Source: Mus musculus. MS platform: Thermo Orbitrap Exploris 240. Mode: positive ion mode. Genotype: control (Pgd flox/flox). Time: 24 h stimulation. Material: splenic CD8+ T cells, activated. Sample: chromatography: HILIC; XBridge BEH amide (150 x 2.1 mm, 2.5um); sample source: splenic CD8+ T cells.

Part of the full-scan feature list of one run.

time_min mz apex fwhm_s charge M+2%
10.53 307.096 8.9e4 12 - -
10.53 227.660 8.0e4 9 - -
10.53 212.149 7.5e4 19 - -
10.53 152.038 6.4e4 7 - -
10.53 126.028 6.2e4 5 - -
10.53 893.136 6.1e4 5 - -
10.53 643.107 5.7e4 5 - -
10.53 557.125 5.7e4 9 - -
10.53 127.050 5.1e4 6 - -
10.53 770.599 4.5e4 6 1 -
10.53 368.962 4.0e4 7 - -
10.53 267.109 3.9e4 5 - -
10.53 193.143 3.7e4 19 - -
10.53 207.159 3.7e4 19 - -
10.53 539.022 3.6e4 15 - -
10.53 414.007 3.4e4 17 - -
10.55 256.175 6.2e5 19 1 -
10.55 493.130 2.4e5 9 1 13
10.55 126.026 1.4e5 6 - -
10.55 273.018 1.3e5 18 - -
10.55 183.084 1.1e5 37 - -
10.55 899.092 5.7e4 8 1 -
10.55 993.188 4.1e4 6 - -
10.55 960.599 4.0e4 8 2 -
10.55 883.132 3.6e4 6 1 -
10.55 191.164 3.5e4 19 - -
10.56 243.101 4.9e5 9 1 -
10.56 135.102 2.5e5 19 - -
10.56 391.284 1.8e5 21 1 -
10.56 618.145 1.4e5 7 1 17
10.56 743.160 1.3e5 7 1 20
10.56 774.079 1.1e5 14 - -
10.56 710.570 9.2e4 13 1 -
10.56 586.553 8.1e4 5 - -
10.56 695.611 7.3e4 7 2 -
10.56 649.061 6.5e4 13 - -
10.56 758.118 6.2e4 6 1 -
10.56 868.174 6.0e4 7 - -
10.56 282.120 5.8e4 10 - -
10.56 586.056 4.9e4 14 - -
10.56 648.563 3.7e4 13 - -
10.56 836.583 3.6e4 9 - -
10.58 344.228 5.5e5 22 1 -
10.58 122.081 1.7e5 6 - -
10.58 148.097 1.2e5 15 - -
10.58 795.059 1.2e5 5 - -
10.58 395.195 6.7e4 39 - -
10.58 234.027 5.0e4 24 - -
10.58 241.019 3.6e4 32 - -
10.60 169.986 2.8e5 4 - -
10.60 157.083 2.7e5 5 - -
10.60 420.015 1.9e5 6 - -
10.60 545.030 1.3e5 5 - -
10.60 239.021 9.8e4 28 - -
10.60 295.000 9.5e4 6 - -
10.63 220.007 1.2e5 8 - -
10.63 316.982 1.0e5 6 - -
10.63 286.107 6.6e4 11 - -
10.63 381.105 6.3e4 13 - -
10.63 185.959 5.5e4 6 - -
10.68 122.081 1.8e5 41 - -
10.68 140.068 5.8e4 8 - -
10.71 239.001 4.6e4 29 - -
10.74 422.195 6.1e4 47 - -
10.74 253.175 4.3e4 37 - -
10.74 226.045 3.6e4 19 - -
10.74 174.013 3.5e4 17 - -
10.76 162.050 1.1e5 22 - -
10.76 262.165 7.4e4 24 1 -
10.76 241.989 5.8e4 19 - -
10.79 204.114 1.2e5 17 - -
10.79 324.158 4.3e4 25 - -
10.81 122.096 3.8e5 43 - -
10.81 233.063 1.2e5 27 - -
10.81 245.149 7.4e4 17 - -
10.84 273.108 1.0e5 11 - -
10.84 202.043 7.0e4 15 - -
10.84 141.066 4.8e4 12 - -
10.87 391.284 2.1e5 37 1 -
10.87 167.154 2.0e5 19 1 -
10.87 279.159 4.3e4 40 - -
10.87 268.014 3.6e4 18 - -
10.89 128.953 2.4e5 21 - -
10.89 233.914 1.3e5 28 1 -
10.89 144.927 6.9e4 19 - -
10.89 267.097 5.3e4 9 - -
10.89 168.946 4.6e4 18 - -
10.89 242.972 4.6e4 16 - -
10.92 173.078 1.1e5 38 - -
10.92 274.106 1.0e5 24 - -
10.92 328.200 5.5e4 21 - -
10.94 196.154 1.6e5 30 1 -
10.94 121.966 1.5e5 37 - -
10.94 272.137 1.4e5 21 1 34
10.94 162.008 1.1e5 38 - -
10.94 229.095 6.3e4 25 - -
10.94 285.122 5.7e4 24 - -
10.94 164.006 5.3e4 36 - -
10.94 252.939 4.6e4 28 - -
10.94 207.133 4.6e4 13 - -
10.94 276.101 4.3e4 24 - -
10.94 403.232 4.1e4 20 - -
10.94 181.028 3.9e4 37 - -
10.94 304.175 3.6e4 37 - -
10.96 300.169 3.4e5 23 1 35
10.96 171.149 2.9e5 113 - -
10.96 204.128 2.1e5 22 - -
10.96 204.116 1.8e5 17 - -
10.96 301.204 1.4e5 37 1 -
10.96 235.913 1.3e5 27 - -
10.96 150.127 1.1e5 92 1 -
10.96 241.183 7.5e4 28 - -
10.96 285.210 6.2e4 27 - -
10.96 250.941 5.3e4 28 - -
10.96 299.137 5.2e4 24 - -
10.96 431.263 3.8e4 18 - -
10.96 277.107 3.7e4 9 - -
10.98 241.154 5.9e5 22 1 -
10.98 186.008 8.4e4 25 - -
10.98 178.159 7.9e4 75 - -
10.98 257.178 7.3e4 35 - -
10.98 227.658 6.5e4 8 - -
10.98 205.120 6.1e4 16 - -
10.98 123.964 5.9e4 34 - -
10.98 337.142 3.7e4 37 - -
10.98 263.037 3.7e4 27 - -
10.98 385.003 3.6e4 10 - -
10.98 195.117 3.5e4 39 - -
10.98 165.965 3.5e4 30 - -
11.00 205.060 4.3e5 5 - -
11.00 122.096 3.8e5 14 1 -
11.00 225.034 1.2e5 12 - -
11.00 145.049 1.2e5 20 - -
11.00 281.048 1.1e5 11 - -
11.00 164.143 1.1e5 79 - -
11.00 181.033 7.6e4 31 - -
11.00 163.968 5.9e4 37 - -
11.00 273.121 4.2e4 34 - -
11.00 188.006 3.9e4 24 - -
11.02 383.115 3.9e5 20 1 -
11.02 179.035 2.0e5 35 - -
11.02 345.231 9.3e4 39 - -
11.02 212.149 8.1e4 25 - -
11.02 169.097 7.6e4 18 - -
11.02 227.050 6.3e4 10 - -
11.02 385.131 5.2e4 9 - -
11.02 175.985 4.5e4 24 - -
11.02 277.089 3.9e4 10 - -
11.02 227.139 3.9e4 15 - -
11.04 135.101 3.5e5 34 1 -
11.04 204.116 2.1e5 9 - -
11.04 385.122 2.1e5 13 1 13
11.04 305.043 8.8e4 41 - -
11.04 215.138 6.8e4 38 - -
11.04 227.660 5.7e4 7 - -
11.04 420.331 3.8e4 37 - -
11.04 305.066 3.7e4 10 - -
11.06 202.078 5.8e5 61 - -
11.06 323.076 5.4e5 11 1 24
11.06 359.124 1.2e5 23 1 -
11.06 309.041 1.2e5 13 - -
11.06 339.050 8.5e4 11 - -
11.06 301.153 5.3e4 34 - -
11.06 288.087 4.3e4 21 - -
11.06 193.143 4.1e4 34 - -
11.06 192.138 3.7e4 32 - -
11.08 344.227 6.6e5 41 - -
11.08 388.254 2.1e5 56 1 -
11.08 219.026 1.2e5 24 - -
11.08 221.042 8.7e4 19 - -
11.08 432.279 7.6e4 48 1 -
11.08 351.088 3.7e4 14 - -
11.08 430.161 3.6e4 23 - -
11.08 207.158 3.6e4 28 - -
11.10 217.104 3.0e5 37 - -
11.10 415.099 4.1e4 14 1 49
11.12 151.096 5.1e5 44 - -
11.12 174.123 3.6e5 6 - -
11.12 393.116 1.1e5 18 1 -
11.12 306.029 4.5e4 23 - -
11.15 307.026 2.2e5 23 - -
11.15 349.073 1.3e5 20 - -
11.15 205.077 3.6e4 7 - -
11.17 198.097 5.6e5 8 - -
11.17 204.056 2.1e5 13 - -
11.17 130.086 1.0e5 19 - -
11.17 309.033 4.4e4 20 - -
11.19 144.982 6.5e5 11 - -
11.19 132.102 5.9e5 82 - -
11.19 206.071 4.7e5 11 1 -
11.19 247.057 3.6e5 9 1 3
11.19 122.096 3.3e5 18 - -
11.19 269.039 1.4e5 9 - -
11.19 261.144 7.7e4 12 1 -
11.19 302.070 6.6e4 19 - -
11.19 160.108 3.6e4 21 - -
11.21 205.071 3.2e5 13 - -
11.21 183.112 1.6e5 18 - -
11.21 325.088 1.5e5 11 1 8
11.23 133.086 2.2e5 132 1 -
